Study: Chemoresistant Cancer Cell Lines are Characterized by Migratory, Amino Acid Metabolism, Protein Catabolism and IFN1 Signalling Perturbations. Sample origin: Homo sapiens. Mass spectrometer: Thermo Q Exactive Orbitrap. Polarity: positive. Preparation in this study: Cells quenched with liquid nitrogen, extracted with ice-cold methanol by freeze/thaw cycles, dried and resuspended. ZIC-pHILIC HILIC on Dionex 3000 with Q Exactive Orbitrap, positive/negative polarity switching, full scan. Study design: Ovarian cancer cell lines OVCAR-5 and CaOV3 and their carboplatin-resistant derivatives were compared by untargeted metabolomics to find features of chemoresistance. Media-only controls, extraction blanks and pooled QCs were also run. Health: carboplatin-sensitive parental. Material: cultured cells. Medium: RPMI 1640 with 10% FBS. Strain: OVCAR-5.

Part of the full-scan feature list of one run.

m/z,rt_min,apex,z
1211.7070,15.84,1.0e6,-
381.8785,15.84,1.0e6,-
770.3131,15.84,1.0e6,-
360.9231,15.84,7.6e5,-
130.9578,15.85,3.2e6,-
128.9636,15.85,3.2e6,-
621.8562,15.85,2.8e6,-
590.8562,15.85,1.9e6,-
1222.7232,15.85,1.5e6,-
314.9031,15.85,1.0e6,-
426.2147,15.85,8.7e5,-
466.8434,15.85,8.5e5,-
116.9733,15.85,6.6e5,-
1201.2130,15.85,6.3e5,-
685.8287,15.87,2.6e6,-
1053.7620,15.87,2.0e6,-
1032.7600,15.87,1.8e6,-
759.3218,15.87,1.7e6,-
1115.7619,15.87,1.6e6,-
144.9939,15.87,1.2e6,-
1190.2251,15.87,1.1e6,-
1232.2164,15.87,8.5e5,-
916.7966,15.87,7.6e5,-
686.3306,15.87,7.5e5,-
548.8331,15.87,6.3e5,-
853.7932,15.88,3.7e6,-
811.8024,15.88,3.5e6,1
1147.7336,15.88,2.9e6,-
275.9136,15.88,1.9e6,-
801.3131,15.88,1.8e6,-
844.7739,15.88,1.7e6,-
128.9929,15.88,1.3e6,-
1012.7401,15.88,1.3e6,-
413.8606,15.88,1.3e6,-
1180.7051,15.88,1.2e6,-
1221.2227,15.88,1.0e6,-
275.9398,15.88,1.0e6,-
274.8973,15.88,8.7e5,-
1063.7501,15.90,3.2e6,-
297.9215,15.90,2.5e6,-
